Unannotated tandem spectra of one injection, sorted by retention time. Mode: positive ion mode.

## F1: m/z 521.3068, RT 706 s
(128.0855, 15)
(138.9972, 12)
(139.0771, 10)
(167.1525, 11)
(187.0706, 12)
(198.8304, 11)
(200.0942, 15)
(207.0642, 10)
(220.9997, 9)
(225.0468, 8)
(225.0643, 9)
(234.0117, 7)
(255.2363, 10)
(261.1463, 8)
(293.1347, 9)
(296.9718, 10)
(299.0600, 8)
(309.2386, 6)
(336.1288, 18)
(362.8122, 8)
(406.1972, 9)
(414.7274, 12)
(435.7481, 7)
(436.7108, 9)
(437.7919, 8)
(461.6948, 8)
(469.9491, 9)
(476.3968, 14)
(478.4646, 9)
(491.7716, 7)
(500.3298, 9)
(503.5048, 6)
(507.4143, 7)
(518.4395, 14)
(519.3788, 12)
(521.3082, 100)

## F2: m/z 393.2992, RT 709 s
(95.0849, 3)
(149.0223, 11)
(151.1410, 3)
(184.0672, 8)
(199.0048, 4)
(223.1339, 3)
(226.0201, 3)
(226.0503, 2)
(229.0287, 4)
(231.9159, 3)
(253.9038, 3)
(256.8465, 2)
(261.8853, 2)
(264.2744, 7)
(266.0163, 2)
(274.9146, 4)
(297.0376, 3)
(331.8292, 2)
(331.8862, 5)
(355.7801, 2)
(371.9990, 4)
(374.2297, 2)
(385.3404, 3)
(391.1613, 5)
(391.2249, 4)
(393.3017, 100)

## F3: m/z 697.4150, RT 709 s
(85.1001, 7)
(111.0446, 9)
(111.1173, 7)
(123.0408, 7)
(162.9068, 7)
(163.1178, 7)
(185.0763, 9)
(190.9071, 5)
(197.0785, 7)
(225.0409, 5)
(226.0834, 6)
(236.9540, 7)
(243.1164, 6)
(291.1749, 13)
(312.8321, 7)
(360.3227, 6)
(375.2021, 7)
(389.2162, 6)
(389.3013, 7)
(414.7426, 7)
(430.7547, 7)
(436.6667, 5)
(437.0956, 11)
(465.2330, 5)
(531.4996, 7)
(532.2813, 5)
(535.3897, 6)
(609.6040, 8)
(632.4990, 7)
(653.6022, 6)
(659.4099, 5)
(672.0073, 6)
(694.6585, 5)
(695.4711, 7)
(695.7322, 8)
(697.4100, 100)

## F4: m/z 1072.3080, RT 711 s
(147.0664, 11)
(167.0557, 17)
(192.0066, 8)
(225.0396, 8)
(239.0947, 25)
(248.9856, 10)
(267.0001, 19)
(268.0006, 21)
(268.9818, 11)
(281.0508, 15)
(282.0470, 12)
(283.0328, 12)
(285.0051, 31)
(297.0836, 16)
(299.0674, 26)
(301.0570, 10)
(305.0429, 8)
(313.9501, 8)
(342.0216, 9)
(355.0697, 48)
(356.0694, 11)
(356.9252, 9)
(357.0659, 13)
(358.0706, 11)
(359.0352, 30)
(361.0203, 9)
(371.1021, 100)
(373.1003, 23)
(429.0911, 16)
(430.0964, 27)
(431.0737, 9)
(445.1156, 49)
(446.1122, 17)
(503.0826, 8)
(503.1077, 11)
(755.5941, 8)

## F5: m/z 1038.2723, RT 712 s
(149.0450, 31)
(167.0549, 31)
(168.0577, 13)
(207.0322, 11)
(221.0840, 32)
(225.0441, 53)
(226.0385, 11)
(227.0418, 16)
(239.0944, 66)
(240.0980, 21)
(250.9697, 8)
(259.1731, 9)
(281.0520, 34)
(282.0508, 13)
(285.0093, 20)
(286.0168, 7)
(299.0646, 73)
(300.0655, 20)
(301.0599, 18)
(355.0713, 100)
(356.0728, 28)
(357.0699, 30)
(358.0632, 11)
(359.0297, 37)
(360.0299, 25)
(415.0304, 15)
(416.0410, 8)
(422.9950, 7)
(429.0874, 33)
(430.0890, 27)
(431.0898, 19)
(503.1175, 24)
(504.1118, 18)
(505.1073, 8)
(506.1039, 9)
(577.1159, 11)

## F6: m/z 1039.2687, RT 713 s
(149.0444, 22)
(167.0578, 24)
(168.0567, 10)
(221.0859, 13)
(225.0376, 32)
(239.0956, 78)
(240.0958, 20)
(267.0031, 22)
(268.0092, 10)
(281.0538, 28)
(283.0306, 11)
(285.0095, 23)
(295.1019, 17)
(297.1027, 10)
(299.0636, 84)
(300.0609, 34)
(301.0584, 14)
(342.0173, 7)
(342.9962, 11)
(344.9765, 7)
(355.0728, 100)
(356.0729, 31)
(357.0691, 11)
(358.0715, 10)
(359.0261, 24)
(361.0211, 17)
(371.1095, 7)
(415.0343, 15)
(416.0386, 13)
(429.0889, 48)
(431.0956, 20)
(503.1038, 12)
(504.1045, 11)
(505.1105, 12)
(577.1295, 8)
(818.9363, 7)

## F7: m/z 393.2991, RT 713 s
(110.1049, 10)
(114.1350, 7)
(115.9597, 9)
(125.1308, 10)
(149.0248, 100)
(150.0268, 4)
(183.9888, 14)
(184.0740, 47)
(185.0788, 6)
(195.1395, 14)
(210.0804, 10)
(222.2209, 14)
(235.8860, 9)
(236.2399, 12)
(241.0338, 4)
(246.8327, 9)
(264.2700, 30)
(265.2749, 9)
(279.1599, 8)
(290.1347, 7)
(293.1381, 8)
(314.7633, 8)
(338.1919, 12)
(354.2875, 13)
(357.0222, 9)
(359.1665, 8)
(372.8010, 9)
(391.2250, 11)
(391.2756, 16)
(393.3016, 41)

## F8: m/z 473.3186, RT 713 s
(84.0319, 11)
(112.0218, 13)
(133.1039, 7)
(137.0162, 9)
(139.0732, 14)
(143.1034, 13)
(147.1139, 10)
(160.0854, 11)
(190.9111, 11)
(223.1208, 11)
(230.0924, 8)
(239.1138, 16)
(249.0672, 57)
(250.0739, 11)
(261.1304, 8)
(265.0956, 11)
(286.8037, 8)
(305.1294, 76)
(306.1260, 9)
(357.1286, 7)
(361.1900, 100)
(362.1960, 37)
(364.2146, 9)
(367.2327, 9)
(379.1672, 16)
(417.2554, 83)
(418.2624, 31)
(418.9582, 7)
(419.1916, 7)
(419.2261, 10)
(421.3069, 15)
(425.7623, 10)
(426.7860, 12)
(438.8217, 10)
(470.3727, 10)
(471.3417, 29)

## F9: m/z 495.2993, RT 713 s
(83.0836, 6)
(99.0816, 6)
(109.1010, 8)
(123.0410, 3)
(123.0796, 8)
(153.1253, 7)
(155.1083, 6)
(166.0631, 5)
(170.8275, 6)
(184.0731, 4)
(198.9940, 5)
(223.0902, 14)
(226.0812, 5)
(227.0574, 4)
(251.1901, 7)
(259.1258, 7)
(263.1609, 4)
(271.1024, 5)
(302.8213, 4)
(318.1396, 6)
(321.2344, 8)
(326.1913, 5)
(353.1007, 8)
(367.7011, 4)
(370.7921, 4)
(371.6763, 4)
(371.8607, 7)
(382.3155, 4)
(399.7927, 4)
(406.7010, 4)
(450.7544, 5)
(451.7828, 6)
(459.2562, 4)
(487.2319, 8)
(493.2281, 4)
(495.2962, 100)

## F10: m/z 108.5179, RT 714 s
(77.9248, 15)
(88.0034, 23)
(89.0071, 30)
(89.9503, 21)
(90.0000, 15)
(94.0123, 40)
(97.0112, 100)
(98.0171, 39)
(106.0157, 90)

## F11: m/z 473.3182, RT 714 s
(99.0823, 4)
(109.0625, 4)
(125.9219, 6)
(140.9884, 7)
(147.1159, 4)
(155.0217, 4)
(159.8848, 4)
(173.0326, 9)
(209.0457, 4)
(213.0430, 4)
(220.9077, 4)
(239.1167, 4)
(243.8830, 3)
(249.0683, 34)
(250.0703, 9)
(266.2000, 4)
(304.9727, 5)
(305.1304, 66)
(306.1373, 12)
(307.1337, 3)
(331.0962, 4)
(350.8281, 4)
(361.1552, 7)
(361.1923, 100)
(362.1914, 20)
(365.7094, 4)
(403.6953, 4)
(417.2589, 50)
(417.3237, 7)
(418.2575, 36)
(443.1578, 5)
(447.9885, 5)
(464.2292, 3)
(471.3329, 4)
(471.3586, 7)
(473.3213, 65)

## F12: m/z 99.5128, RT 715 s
(78.9989, 11)
(79.9953, 3)
(83.9970, 8)
(88.0047, 55)
(89.0019, 8)
(93.0065, 3)
(96.9697, 5)
(97.0097, 100)
(97.9942, 3)
(98.0077, 10)

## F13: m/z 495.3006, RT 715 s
(115.9642, 7)
(138.9857, 8)
(142.1250, 6)
(157.0886, 5)
(162.9054, 6)
(182.8810, 5)
(186.9706, 7)
(252.1025, 10)
(256.0872, 7)
(269.8073, 6)
(272.9922, 4)
(274.9835, 4)
(297.1864, 4)
(305.2741, 5)
(317.1322, 4)
(323.8891, 7)
(352.8528, 8)
(361.0024, 4)
(362.8810, 5)
(393.7339, 6)
(415.7449, 5)
(423.7296, 6)
(424.3800, 5)
(434.7504, 7)
(447.7136, 6)
(448.7249, 5)
(448.9591, 5)
(450.7272, 6)
(461.4234, 5)
(472.3050, 3)
(489.2450, 3)
(489.7847, 5)
(492.3415, 4)
(493.2231, 9)
(493.2617, 5)
(495.2959, 100)

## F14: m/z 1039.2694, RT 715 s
(147.0673, 8)
(149.0442, 26)
(167.0578, 12)
(221.0884, 15)
(222.0865, 13)
(225.0435, 30)
(239.0943, 76)
(240.0909, 14)
(241.0909, 8)
(266.9998, 17)
(268.9828, 7)
(281.0543, 17)
(283.0511, 7)
(285.0160, 21)
(295.1002, 14)
(296.1054, 10)
(299.0622, 79)
(300.0622, 12)
(301.0666, 12)
(341.0207, 10)
(344.9798, 12)
(355.0687, 100)
(356.0712, 27)
(357.0706, 17)
(359.0273, 43)
(360.0272, 20)
(373.0801, 11)
(400.9863, 18)
(417.0323, 11)
(429.0920, 46)
(430.0885, 31)
(432.0861, 7)
(503.1100, 42)
(504.1094, 10)
(506.0912, 7)
(578.1218, 9)

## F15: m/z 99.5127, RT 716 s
(78.9989, 21)
(79.9969, 10)
(81.9387, 3)
(87.9299, 5)
(87.9644, 4)
(88.0048, 49)
(89.0041, 13)
(94.0004, 5)
(96.9898, 4)
(97.0100, 100)
(98.0078, 28)

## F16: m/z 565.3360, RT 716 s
(111.0782, 7)
(137.0553, 8)
(143.0632, 7)
(170.0553, 6)
(207.1148, 7)
(209.8386, 5)
(223.0678, 13)
(224.0588, 11)
(225.0450, 7)
(225.0862, 6)
(258.1995, 8)
(261.0609, 8)
(270.2195, 6)
(271.1353, 6)
(280.2329, 6)
(281.2912, 17)
(282.2767, 24)
(303.0715, 7)
(309.3338, 10)
(310.3072, 30)
(310.9751, 5)
(311.3127, 16)
(323.0045, 6)
(328.3474, 14)
(364.9944, 7)
(377.3830, 6)
(397.2113, 6)
(401.2311, 7)
(508.7967, 9)
(517.3930, 6)
(524.2950, 8)
(539.8286, 5)
(542.3378, 7)
(559.1596, 5)
(563.3174, 6)
(565.3349, 100)

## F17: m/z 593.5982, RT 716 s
(124.0869, 16)
(139.0125, 14)
(143.9328, 12)
(206.0528, 10)
(209.1236, 11)
(212.1081, 9)
(256.0793, 12)
(270.9942, 10)
(273.2681, 9)
(285.0136, 9)
(285.8102, 11)
(295.1964, 9)
(307.8100, 10)
(309.3276, 19)
(310.2801, 10)
(310.3116, 84)
(311.3158, 10)
(327.3092, 12)
(327.3405, 63)
(337.3515, 10)
(342.0916, 11)
(355.3676, 10)
(356.0680, 11)
(360.7885, 9)
(384.7349, 10)
(405.2598, 9)
(445.1850, 12)
(447.3942, 11)
(451.2794, 9)
(457.2221, 11)
(464.6565, 9)
(526.6959, 9)
(529.4654, 13)
(551.2310, 9)
(559.7104, 10)
(593.6057, 100)

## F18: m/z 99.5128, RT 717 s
(78.9982, 10)
(79.9961, 3)
(80.9385, 2)
(83.9986, 3)
(88.0042, 38)
(89.0031, 11)
(92.9494, 3)
(97.0102, 100)
(98.0067, 18)

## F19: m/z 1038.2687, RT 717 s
(91.0573, 19)
(147.0646, 9)
(149.0459, 20)
(167.0566, 46)
(207.0347, 14)
(221.0842, 29)
(225.0434, 33)
(226.0475, 15)
(239.0939, 64)
(240.0955, 20)
(241.0805, 7)
(267.0046, 21)
(281.0504, 24)
(282.0519, 11)
(285.0098, 22)
(286.0121, 24)
(295.1057, 12)
(299.0612, 76)
(300.0643, 30)
(301.0576, 14)
(343.9977, 8)
(344.9725, 15)
(345.9801, 14)
(355.0701, 100)
(356.0677, 27)
(357.0753, 27)
(359.0264, 37)
(360.0302, 11)
(369.1183, 13)
(400.9843, 16)
(415.0444, 13)
(429.0917, 25)
(430.0871, 18)
(460.9423, 8)
(503.1084, 25)
(504.1032, 8)

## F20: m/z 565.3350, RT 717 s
(109.0996, 6)
(135.1106, 5)
(141.0527, 4)
(150.0963, 5)
(169.0811, 8)
(197.0865, 8)
(199.1004, 5)
(211.2155, 5)
(217.0203, 7)
(225.0470, 6)
(228.0562, 4)
(264.1235, 6)
(264.2459, 7)
(276.9710, 4)
(282.2865, 19)
(284.9885, 4)
(296.1220, 6)
(299.0712, 7)
(309.3303, 11)
(310.3101, 29)
(311.3149, 8)
(323.0006, 6)
(327.3461, 4)
(354.0796, 6)
(368.7330, 4)
(371.8764, 4)
(391.6959, 5)
(407.3011, 4)
(416.9053, 6)
(417.4209, 4)
(466.9459, 5)
(474.9292, 5)
(493.9854, 5)
(522.5811, 5)
(562.6740, 4)
(565.3345, 100)

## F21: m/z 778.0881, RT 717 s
(150.0282, 13)
(171.1000, 14)
(184.0747, 100)
(185.0654, 17)
(188.0396, 12)
(209.0812, 13)
(228.9128, 15)
(243.9449, 30)
(244.9185, 13)
(252.8020, 12)
(253.0320, 15)
(284.8140, 16)
(286.0521, 14)
(286.8104, 17)
(287.0295, 13)
(297.0799, 13)
(297.9332, 14)
(317.9406, 25)
(356.0592, 12)
(386.2964, 15)
(413.2769, 20)
(426.7589, 14)
(429.0901, 15)
(443.2223, 13)
(493.9726, 15)
(531.7446, 13)
(579.9811, 14)
(653.7444, 14)
(693.9243, 20)
(693.9872, 78)
(695.0013, 23)
(696.0258, 17)
(736.0387, 41)
(774.6259, 28)
(775.6487, 41)
(776.5469, 17)

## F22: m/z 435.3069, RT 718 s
(95.0823, 14)
(99.0449, 17)
(135.9803, 13)
(173.9260, 17)
(183.0310, 18)
(184.0492, 13)
(184.0754, 100)
(197.0096, 27)
(200.9917, 16)
(203.0309, 16)
(203.0744, 17)
(208.9731, 15)
(239.0114, 20)
(251.1207, 31)
(264.1114, 19)
(264.2746, 41)
(266.0805, 14)
(273.9998, 17)
(280.1230, 18)
(280.9908, 22)
(294.0628, 13)
(294.1432, 19)
(295.1667, 21)
(318.1899, 25)
(321.2387, 15)
(335.7025, 14)
(379.3680, 18)
(384.8081, 18)
(394.9352, 16)
(416.1570, 14)
(426.3070, 20)
(427.2948, 31)
(433.2058, 14)
(433.2694, 59)
(433.3019, 56)
(435.3039, 68)

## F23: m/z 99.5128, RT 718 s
(78.9965, 3)
(79.9984, 7)
(80.9949, 3)
(83.9999, 4)
(85.0231, 4)
(88.0047, 60)
(89.0033, 5)
(94.9443, 5)
(97.0105, 100)
(98.0070, 20)

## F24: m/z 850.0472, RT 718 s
(101.0649, 5)
(125.0004, 15)
(125.1389, 5)
(174.1489, 4)
(175.9852, 5)
(176.0431, 5)
(184.0738, 27)
(184.8926, 6)
(210.1059, 4)
(212.9174, 5)
(217.9494, 4)
(222.0165, 5)
(245.1005, 5)
(245.9379, 6)
(246.9181, 5)
(250.7963, 5)
(250.9156, 5)
(288.0001, 4)
(304.9238, 5)
(313.0347, 5)
(317.9396, 4)
(358.1493, 4)
(423.0371, 5)
(451.9483, 4)
(502.6964, 5)
(550.4705, 4)
(579.0254, 4)
(655.9814, 5)
(675.9753, 7)
(703.1145, 6)
(717.5583, 8)
(756.7844, 5)
(802.9428, 4)
(808.0014, 100)
(809.0033, 18)
(850.0508, 27)

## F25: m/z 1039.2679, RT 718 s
(147.0659, 16)
(149.0439, 15)
(167.0560, 15)
(221.0842, 30)
(225.0438, 36)
(239.0939, 44)
(240.0970, 7)
(266.9986, 16)
(281.0505, 39)
(285.0107, 24)
(286.0089, 8)
(295.1055, 20)
(296.1124, 11)
(299.0616, 83)
(300.0580, 6)
(301.0617, 21)
(313.1136, 5)
(341.0177, 10)
(344.9782, 11)
(355.0712, 100)
(356.0749, 36)
(357.0661, 11)
(359.0295, 21)
(360.0296, 7)
(369.1097, 7)
(373.0899, 7)
(400.9873, 12)
(415.0351, 10)
(416.0409, 6)
(429.0907, 45)
(430.0912, 22)
(431.0859, 9)
(503.1087, 27)
(504.1066, 12)
(505.1235, 10)
(578.1222, 7)

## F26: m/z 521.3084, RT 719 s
(113.0600, 9)
(141.0032, 8)
(153.0024, 7)
(163.0033, 10)
(176.9775, 9)
(181.0797, 7)
(185.0210, 12)
(188.8549, 8)
(190.9984, 7)
(191.9081, 10)
(212.0931, 7)
(222.1209, 8)
(224.0927, 8)
(231.0363, 8)
(247.0198, 7)
(250.7901, 8)
(281.0450, 7)
(282.3185, 6)
(286.0876, 7)
(299.0652, 13)
(300.0622, 9)
(301.7963, 7)
(319.2596, 6)
(333.2916, 12)
(341.7888, 6)
(348.2316, 7)
(407.7115, 6)
(426.7242, 9)
(427.2680, 18)
(441.7311, 6)
(455.6950, 9)
(468.3983, 7)
(503.1129, 7)
(503.4154, 9)
(518.4642, 6)
(521.3085, 100)

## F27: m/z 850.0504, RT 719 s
(83.0848, 3)
(153.9864, 2)
(154.9781, 3)
(164.9503, 3)
(171.9972, 3)
(181.2076, 3)
(184.0414, 3)
(184.0734, 25)
(184.1069, 3)
(225.9337, 3)
(227.9254, 15)
(228.9130, 3)
(245.9333, 3)
(248.9267, 3)
(277.9572, 3)
(295.1519, 3)
(299.9302, 3)
(343.9922, 3)
(355.1045, 3)
(359.9449, 4)
(370.7490, 3)
(431.9463, 3)
(451.9644, 4)
(495.1622, 3)
(543.9617, 3)
(563.9001, 3)
(563.9603, 6)
(585.3984, 3)
(596.2986, 4)
(675.9991, 5)
(748.4457, 3)
(790.6263, 3)
(807.8942, 5)
(808.0016, 100)
(809.0143, 16)
(850.0460, 17)

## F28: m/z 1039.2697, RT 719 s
(91.0585, 7)
(147.0639, 10)
(149.0450, 40)
(150.0447, 7)
(167.0552, 18)
(207.0348, 14)
(221.0841, 57)
(222.0903, 8)
(225.0448, 47)
(226.0493, 18)
(227.0365, 9)
(239.0942, 47)
(240.0967, 14)
(281.0509, 19)
(283.0534, 9)
(285.0110, 24)
(287.0077, 8)
(295.1073, 10)
(299.0641, 62)
(300.0645, 31)
(301.0645, 15)
(326.9688, 9)
(341.0226, 12)
(344.9725, 13)
(355.0709, 100)
(356.0696, 26)
(357.0673, 29)
(359.0271, 30)
(361.0281, 10)
(369.1229, 11)
(415.0394, 22)
(429.0905, 25)
(430.0897, 14)
(503.1092, 29)
(504.1114, 8)
(505.1054, 18)

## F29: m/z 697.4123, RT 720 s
(116.0808, 13)
(123.0769, 11)
(139.0699, 8)
(162.9073, 7)
(169.0703, 11)
(178.1732, 8)
(183.0320, 10)
(184.0689, 9)
(190.9014, 10)
(213.0445, 9)
(213.0734, 11)
(297.1241, 7)
(299.0529, 11)
(336.8570, 8)
(355.2799, 10)
(367.8331, 9)
(440.7276, 8)
(444.1943, 8)
(485.6664, 9)
(533.2197, 10)
(539.9754, 9)
(543.8411, 9)
(579.3301, 7)
(594.5934, 9)
(601.5262, 12)
(625.3170, 8)
(630.5967, 10)
(630.6245, 9)
(643.3035, 7)
(652.4543, 11)
(676.1692, 7)
(694.6365, 11)
(694.7331, 10)
(695.3174, 8)
(695.4449, 11)
(697.4131, 100)

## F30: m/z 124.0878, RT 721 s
(107.0621, 3)
(115.9661, 11)
(124.0881, 100)

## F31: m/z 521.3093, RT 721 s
(94.0844, 52)
(97.0658, 54)
(121.1038, 63)
(125.0043, 87)
(125.0945, 52)
(133.1042, 60)
(138.0690, 73)
(139.0387, 65)
(155.0199, 56)
(155.0358, 67)
(161.1314, 71)
(207.0322, 71)
(210.1156, 52)
(222.7875, 50)
(223.0297, 58)
(225.0387, 90)
(233.2262, 63)
(237.1063, 79)
(241.1472, 54)
(257.1059, 69)
(282.0572, 92)
(299.0803, 100)
(305.2807, 58)
(325.8057, 73)
(404.2360, 52)
(455.7299, 65)
(457.7336, 67)
(470.3992, 56)
(473.4032, 87)
(476.4058, 81)
(482.2967, 85)
(487.4512, 75)
(496.7997, 63)
(503.1795, 67)
(504.0992, 60)
(518.8453, 67)

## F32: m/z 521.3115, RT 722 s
(99.0449, 6)
(102.0915, 7)
(111.1168, 12)
(121.1029, 9)
(125.0589, 6)
(135.1164, 7)
(149.0454, 15)
(156.9829, 7)
(183.0306, 11)
(183.0997, 7)
(185.0287, 12)
(188.9938, 7)
(205.7935, 7)
(223.0606, 8)
(267.0107, 6)
(281.0616, 8)
(281.1448, 8)
(315.8210, 8)
(333.0883, 6)
(347.1837, 7)
(383.2580, 8)
(409.9749, 6)
(417.3704, 7)
(445.1402, 6)
(459.3317, 7)
(460.7003, 8)
(463.1574, 6)
(480.7372, 6)
(481.2951, 7)
(482.6865, 9)
(495.8594, 12)
(503.3481, 7)
(509.3824, 10)
(518.4080, 7)
(519.4317, 13)
(521.3077, 100)

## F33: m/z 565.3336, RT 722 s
(80.0551, 6)
(132.9903, 6)
(213.0386, 4)
(214.0884, 7)
(222.0867, 8)
(223.0586, 11)
(225.0391, 10)
(240.2025, 5)
(257.2427, 7)
(261.2698, 8)
(271.1545, 4)
(279.0641, 5)
(282.2786, 36)
(282.3257, 5)
(283.2818, 7)
(284.2959, 4)
(285.1270, 6)
(309.3255, 10)
(310.3135, 23)
(311.3177, 17)
(314.2440, 5)
(315.7988, 5)
(349.2014, 5)
(352.6978, 4)
(377.1868, 4)
(377.7313, 4)
(436.3075, 4)
(477.2470, 5)
(483.2524, 5)
(501.6831, 6)
(510.9756, 6)
(522.3158, 6)
(525.8445, 4)
(542.5494, 6)
(563.3177, 6)
(565.3360, 100)

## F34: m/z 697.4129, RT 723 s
(81.0299, 15)
(115.9638, 14)
(131.0626, 19)
(144.9546, 13)
(173.0799, 9)
(190.9069, 12)
(192.9978, 9)
(193.0906, 12)
(214.0860, 9)
(226.9533, 12)
(235.1620, 11)
(266.9954, 10)
(267.1257, 10)
(274.9561, 14)
(285.0306, 10)
(297.8711, 9)
(299.0698, 9)
(309.1196, 9)
(312.2895, 14)
(332.9535, 11)
(369.1881, 10)
(370.2281, 16)
(375.3318, 9)
(399.1516, 17)
(439.3295, 17)
(493.3795, 14)
(511.2634, 13)
(626.5585, 10)
(630.5986, 12)
(652.0493, 10)
(652.4207, 11)
(676.5905, 12)
(681.4924, 13)
(683.6101, 11)
(694.4998, 12)
(697.4136, 100)

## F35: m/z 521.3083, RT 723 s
(83.0145, 7)
(90.9758, 6)
(107.0844, 7)
(141.0368, 5)
(156.1404, 4)
(184.0762, 4)
(197.0558, 5)
(199.8125, 5)
(204.1849, 6)
(225.0428, 6)
(236.1393, 5)
(266.0235, 7)
(266.9950, 5)
(278.8592, 5)
(292.1165, 5)
(299.0738, 6)
(301.0061, 4)
(301.0590, 5)
(332.8613, 9)
(379.3209, 4)
(389.3203, 6)
(414.9905, 8)
(431.2937, 4)
(452.7324, 6)
(457.6986, 6)
(458.7058, 4)
(460.3036, 8)
(481.7455, 5)
(482.3000, 6)
(497.8494, 7)
(498.9082, 4)
(506.3951, 6)
(518.4213, 5)
(519.3791, 6)
(519.4176, 6)
(521.3120, 100)

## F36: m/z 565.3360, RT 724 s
(83.0883, 5)
(148.0352, 4)
(184.0708, 4)
(207.0222, 4)
(209.0381, 4)
(223.0676, 16)
(227.0452, 5)
(227.0847, 4)
(228.8655, 5)
(245.9554, 4)
(264.0873, 4)
(281.3022, 5)
(282.2789, 21)
(301.2204, 6)
(310.3062, 14)
(311.3185, 4)
(313.3116, 4)
(315.1365, 5)
(324.9837, 5)
(327.3413, 5)
(341.0273, 5)
(393.3061, 4)
(402.7472, 4)
(411.3265, 5)
(493.2192, 4)
(503.3401, 5)
(521.7570, 4)
(524.7756, 4)
(527.0229, 5)
(538.6524, 5)
(545.0751, 4)
(545.4986, 5)
(551.1795, 5)
(562.4602, 5)
(563.6783, 5)
(565.3373, 100)

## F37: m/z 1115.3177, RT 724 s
(150.0490, 23)
(167.0549, 15)
(179.9593, 17)
(221.0863, 15)
(222.8443, 16)
(223.0650, 27)
(225.0455, 25)
(239.0907, 15)
(266.9975, 34)
(267.9922, 25)
(281.0483, 64)
(285.0091, 63)
(286.0065, 20)
(295.1060, 19)
(299.0601, 53)
(300.0653, 44)
(326.9795, 24)
(341.0159, 23)
(352.2531, 20)
(355.0706, 100)
(356.0727, 43)
(356.2839, 19)
(359.0345, 58)
(371.1058, 73)
(372.1172, 29)
(429.0902, 50)
(430.0968, 42)
(434.8663, 16)
(445.1279, 43)
(446.1198, 28)
(503.1074, 57)
(506.1045, 18)
(577.1469, 26)
(598.6921, 15)
(810.7843, 17)
(950.6012, 16)

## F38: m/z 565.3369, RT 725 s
(117.9598, 8)
(124.9958, 5)
(139.0361, 6)
(144.0949, 6)
(163.9014, 7)
(179.1872, 5)
(182.0653, 5)
(182.1541, 5)
(184.8866, 5)
(209.0773, 8)
(224.0617, 5)
(225.0486, 7)
(240.1138, 7)
(271.1222, 8)
(281.2917, 5)
(282.2781, 38)
(283.2823, 15)
(299.0769, 6)
(309.3235, 7)
(310.3097, 36)
(312.3054, 5)
(324.8923, 5)
(327.3283, 13)
(351.9443, 7)
(395.2883, 6)
(455.8447, 8)
(464.0157, 6)
(483.0998, 6)
(493.2397, 5)
(494.2499, 5)
(514.4817, 11)
(544.5052, 10)
(545.4028, 5)
(562.5917, 7)
(563.3170, 6)
(565.3322, 100)

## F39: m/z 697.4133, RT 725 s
(112.0513, 11)
(125.0998, 19)
(165.0300, 11)
(171.0921, 9)
(192.8961, 8)
(197.1236, 9)
(198.0816, 8)
(208.9190, 13)
(217.9030, 8)
(225.0443, 10)
(226.0078, 7)
(226.0452, 8)
(228.7928, 13)
(233.7842, 11)
(235.0976, 8)
(248.9881, 9)
(251.0963, 10)
(251.1260, 10)
(272.1993, 9)
(298.1300, 9)
(311.2921, 9)
(317.1210, 11)
(331.1520, 7)
(355.0720, 11)
(359.0308, 16)
(376.1591, 8)
(377.0512, 9)
(419.3461, 9)
(439.3063, 7)
(445.1218, 9)
(447.2189, 9)
(462.4438, 14)
(468.2953, 11)
(530.0183, 9)
(570.1817, 7)
(697.4173, 100)

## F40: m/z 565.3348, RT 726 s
(97.0643, 9)
(109.0240, 9)
(109.0641, 10)
(131.0868, 11)
(151.0684, 7)
(151.1504, 8)
(162.0647, 9)
(162.9136, 12)
(193.0235, 8)
(207.0282, 11)
(213.0738, 8)
(223.0641, 9)
(224.0591, 17)
(225.0486, 8)
(225.0772, 7)
(266.0110, 8)
(273.1234, 7)
(279.1982, 9)
(281.2667, 9)
(282.2827, 39)
(284.3022, 7)
(309.0141, 11)
(310.3142, 49)
(311.3124, 17)
(312.3344, 7)
(327.3364, 19)
(349.0336, 14)
(359.0351, 10)
(375.3253, 9)
(422.8471, 9)
(481.7271, 12)
(494.4054, 7)
(517.0101, 9)
(528.9735, 7)
(538.7283, 8)
(565.3350, 100)

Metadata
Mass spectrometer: maXis 4G
Sample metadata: run type: blank
Project: Nobel twin study blood plasma
Accession: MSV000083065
